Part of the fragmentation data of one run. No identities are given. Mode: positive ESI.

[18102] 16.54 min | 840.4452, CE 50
over 50% at m/z 467.1902,484.2814,654.3589,728.3934,767.4363,768.4524.
10 to 50% at m/z 412.2413.

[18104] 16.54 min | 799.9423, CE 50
over 50% at m/z 654.3553,767.4468.

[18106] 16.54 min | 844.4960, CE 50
over 50% at m/z 453.2461,767.4450,839.2629.

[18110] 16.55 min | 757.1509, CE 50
over 50% at m/z 654.3553.
10 to 50% at m/z 423.2007,466.2800,524.2435,528.2897,538.2291,551.2532,553.3094,637.3395,656.3668,693.3804,730.4156.

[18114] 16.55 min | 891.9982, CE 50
over 50% at m/z 553.3091,654.3582,655.3655,670.3674,706.4144,767.4531.
10 to 50% at m/z 407.5967,458.2409.

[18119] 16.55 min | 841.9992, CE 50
over 50% at m/z 467.1913,553.3083,654.3592,655.3591,749.4438,767.4445,768.4443.
10 to 50% at m/z 400.1629,441.1905,445.2107,476.2555,484.2868,494.2676,524.2482,536.2951,570.3192,593.3273,656.3774,772.4214,773.4312,775.4280,820.4837.

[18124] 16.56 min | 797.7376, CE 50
over 50% at m/z 497.2159,553.3058,654.3611,767.4370,768.4354.
10 to 50% at m/z 409.2271,466.2762,538.2280,539.2368,638.3239,655.3593,685.0419,754.4103,775.4444,787.5913,792.4417.

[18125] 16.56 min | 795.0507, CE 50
over 50% at m/z 110.0714.
10 to 50% at m/z 86.0959,133.0513,170.0503,248.1478.

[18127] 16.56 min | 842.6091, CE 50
over 50% at m/z 654.3564,767.4463.
10 to 50% at m/z 400.1609,412.2200,423.2071,441.1840,466.2812,467.1916,553.3108,655.3579,772.9361,793.4286,820.4693.

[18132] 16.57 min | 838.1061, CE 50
over 50% at m/z 110.0715.
10 to 50% at m/z 120.0812,129.1014,181.9523,514.4152.

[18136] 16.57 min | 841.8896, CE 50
over 50% at m/z 553.3083,654.3561,655.3618,767.4425.
10 to 50% at m/z 400.1613,443.2471,467.1874,524.2515,538.2243,554.2800,637.3358,693.3715,694.3684,749.4481,750.4343,768.4467,772.4255,772.9322,806.4128,813.4215,814.4315,820.4844.

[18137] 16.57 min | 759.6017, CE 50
over 50% at m/z 653.2524,654.3616.
10 to 50% at m/z 451.5876.

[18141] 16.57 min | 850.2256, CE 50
over 50% at m/z 416.4362,680.7342,767.4381,848.3398.

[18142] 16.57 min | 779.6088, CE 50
over 50% at m/z 478.4387,723.1824.

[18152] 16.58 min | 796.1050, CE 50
over 50% at m/z 796.9580,1124.7207.

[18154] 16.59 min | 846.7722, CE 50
over 50% at m/z 767.4455.

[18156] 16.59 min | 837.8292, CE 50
over 50% at m/z 110.0715.
10 to 50% at m/z 98.9559,120.0804,364.2949,392.6983,580.5033.

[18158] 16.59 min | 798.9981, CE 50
over 50% at m/z 654.3638,767.4446.

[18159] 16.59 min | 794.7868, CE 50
over 50% at m/z 84.0808,90.9471,97.9062,110.0716.
10 to 50% at m/z 132.1776,198.9622,541.2311.

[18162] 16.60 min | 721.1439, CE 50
over 50% at m/z 776.5250,866.8203,959.3102,1269.1613,3329.0024.

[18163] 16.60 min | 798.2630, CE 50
over 50% at m/z 637.3447,654.3526,706.9037,767.4380.

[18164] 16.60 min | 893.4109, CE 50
over 50% at m/z 654.3593,767.4370.
10 to 50% at m/z 553.3076,655.3669,693.3721,768.4328,786.9457,873.4461.

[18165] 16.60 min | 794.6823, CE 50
over 50% at m/z 110.0709,110.8654,196.0095,318.1777,539.0464.

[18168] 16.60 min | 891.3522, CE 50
over 50% at m/z 553.3083,654.3586,767.4403,768.4493.
10 to 50% at m/z 400.1603,441.1917,445.2098,476.2588,524.2475,538.2267,554.2989,621.3404,637.3342,655.3608,749.4391,772.9269,773.4298,795.4109,813.4172,820.4819,839.4473,866.5139.

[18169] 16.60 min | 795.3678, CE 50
over 50% at m/z 84.0809,110.0709.
10 to 50% at m/z 86.0960,249.8203,482.4181.

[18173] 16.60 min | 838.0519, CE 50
over 50% at m/z 110.0713.
10 to 50% at m/z 366.7064,410.5097,534.8743.

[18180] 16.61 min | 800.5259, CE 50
over 50% at m/z 816.7258,1457.7438.

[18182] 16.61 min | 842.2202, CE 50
over 50% at m/z 654.3643,767.4410.
10 to 50% at m/z 467.1878,553.3112,637.3323,655.3525,656.3647,713.9202,726.3900,759.7670,820.4836.

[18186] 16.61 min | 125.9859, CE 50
over 50% at m/z 48.3025,59.1037,60.9964,63.4244,81.2957,108.0446.

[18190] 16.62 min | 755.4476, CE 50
over 50% at m/z 82.0789,88.1777,165.4431,172.7084,181.6590,230.4053,354.1641,644.3437.

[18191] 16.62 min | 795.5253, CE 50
over 50% at m/z 110.0713.
10 to 50% at m/z 84.0806,158.8799,610.4757.

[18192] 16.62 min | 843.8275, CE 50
over 50% at m/z 553.3087,654.3596,840.3964.
10 to 50% at m/z 467.1898,538.2302,767.4461,768.4340,810.4391.

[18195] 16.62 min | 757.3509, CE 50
over 50% at m/z 553.3112,654.3607.
10 to 50% at m/z 467.1870,546.2601,602.1002,621.3445,651.3372,655.3629,706.4254.

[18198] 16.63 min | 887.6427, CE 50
over 50% at m/z 406.2256.

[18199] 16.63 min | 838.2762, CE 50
over 50% at m/z 110.0714.
10 to 50% at m/z 120.0808,129.1023,187.1556.

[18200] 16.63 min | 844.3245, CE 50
over 50% at m/z 467.1833,767.4324,795.5712,829.4516.

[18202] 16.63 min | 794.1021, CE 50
over 50% at m/z 84.0803,110.0705,138.0668,145.1799,181.8642.

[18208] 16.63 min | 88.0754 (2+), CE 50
over 50% at m/z 88.0756.
10 to 50% at m/z 43.0177,70.0651,142.5003,160.9560.
up to 10% at m/z 133.4473.

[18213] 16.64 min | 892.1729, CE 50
over 50% at m/z 654.3571,767.4420,772.9193.
10 to 50% at m/z 441.1937,467.1856,553.3130,568.4333,578.3236,585.3295,605.9157,621.3505,636.8551,637.3461,639.3543,652.3393,655.3634,708.3606,749.4495,750.4319,768.4348,820.4672.

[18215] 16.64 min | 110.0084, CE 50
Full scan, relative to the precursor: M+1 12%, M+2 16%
over 50% at m/z 40.1038,57.4761.

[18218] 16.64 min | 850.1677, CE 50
over 50% at m/z 606.3659,767.4397.

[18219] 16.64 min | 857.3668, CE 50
over 50% at m/z 857.1703,915.1352,1129.5833,2244.8257.

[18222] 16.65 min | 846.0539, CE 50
over 50% at m/z 458.8640,717.9406,794.2812.

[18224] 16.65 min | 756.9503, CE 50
over 50% at m/z 448.2302,553.3074,636.8394,654.3595,693.3716.
10 to 50% at m/z 412.1194,686.3927.

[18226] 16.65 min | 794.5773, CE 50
over 50% at m/z 84.0806,110.0716.
10 to 50% at m/z 93.1008,211.2425.

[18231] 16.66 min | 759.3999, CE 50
over 50% at m/z 408.3467,527.0464,591.0963.

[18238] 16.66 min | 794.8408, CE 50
over 50% at m/z 84.0808,110.0716,120.0807,445.5186.

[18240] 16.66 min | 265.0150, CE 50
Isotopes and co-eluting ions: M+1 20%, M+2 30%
over 50% at m/z 200.9732,218.9829.
10 to 50% at m/z 98.9775,126.9735,144.9842,162.9941,172.9784,190.9891,242.0001.
up to 10% at m/z 74.9075,116.9890,223.9904.

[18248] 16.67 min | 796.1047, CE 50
over 50% at m/z 647.2331.

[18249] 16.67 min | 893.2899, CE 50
over 50% at m/z 654.3613,767.4439,820.4685.
10 to 50% at m/z 508.7729,536.2827,693.3701,768.4431,866.4983.

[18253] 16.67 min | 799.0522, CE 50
over 50% at m/z 654.3568,673.6917,767.4564.
10 to 50% at m/z 725.3872.

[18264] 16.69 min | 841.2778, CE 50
over 50% at m/z 654.3568,767.4410.
10 to 50% at m/z 445.2109,467.1880,524.2485,538.2263,553.3091,554.2980,621.3459,637.3312,655.3599,656.3681,693.3744,749.4396,760.4111,768.4451,772.4206,773.4218,795.4166,807.4262,820.4851,831.4680.

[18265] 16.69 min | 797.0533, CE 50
over 50% at m/z 654.3611,767.4434.
10 to 50% at m/z 400.1616,412.2197,425.2073,466.2764,467.1871,476.2519,524.2429,538.2243,546.2611,553.3085,585.3271,636.8428,637.3304,656.3615,693.3708,749.4571,750.4337,768.4442,777.4191,791.4166.

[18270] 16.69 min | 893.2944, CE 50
over 50% at m/z 654.3674,767.4451,768.4409,801.9341.

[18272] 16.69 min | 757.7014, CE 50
over 50% at m/z 553.2943,654.3571,684.3575.

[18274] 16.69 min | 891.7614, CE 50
over 50% at m/z 467.1897,546.2570,553.3143,654.3575,656.3694,767.4458,768.4479,772.4277,808.4498.
10 to 50% at m/z 504.8761,580.2980,637.3365,686.8893,866.4867.

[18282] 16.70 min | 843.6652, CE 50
over 50% at m/z 654.3581,767.4483.
10 to 50% at m/z 467.1817,525.6122,626.9817,786.6495.

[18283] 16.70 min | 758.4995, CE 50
over 50% at m/z 654.3564,699.8940.

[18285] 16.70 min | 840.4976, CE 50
over 50% at m/z 598.6433,654.3550,767.4501,838.7491.
10 to 50% at m/z 409.2805.

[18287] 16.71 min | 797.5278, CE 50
over 50% at m/z 467.1884,538.2231,553.3061,654.3578,767.4476.
10 to 50% at m/z 484.2867,497.2176,524.2419,592.3204,593.3306,612.3871,637.3290,678.3504,738.1970,749.4475,750.4216,768.4424.

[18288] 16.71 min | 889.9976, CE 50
over 50% at m/z 553.3056,654.3594,767.4399.
10 to 50% at m/z 400.1622,412.2249,431.6642,454.2458,467.1842,528.2478,652.3398,749.4481,828.5186,879.5029.

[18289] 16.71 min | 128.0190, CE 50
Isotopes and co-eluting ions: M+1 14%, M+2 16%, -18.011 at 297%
over 50% at m/z 82.0648.
10 to 50% at m/z 43.7863,54.9292,86.7461,92.5340,94.2059,94.2132,103.7835.

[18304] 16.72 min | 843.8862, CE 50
over 50% at m/z 553.3119,654.3671,767.4381.
10 to 50% at m/z 417.2117,427.7439,691.3529,769.4055,797.4290.

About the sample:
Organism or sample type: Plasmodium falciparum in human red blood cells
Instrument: Thermo Orbitrap Exploris 240
This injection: dose: 41 µM; health: infected; material: red blood cells; strain: PfD7-GFP; time: 8 h; chromatography: HILIC; Atlantis Premier BEH Z-HILIC (100 x 2.1mm, 1.7um)
Data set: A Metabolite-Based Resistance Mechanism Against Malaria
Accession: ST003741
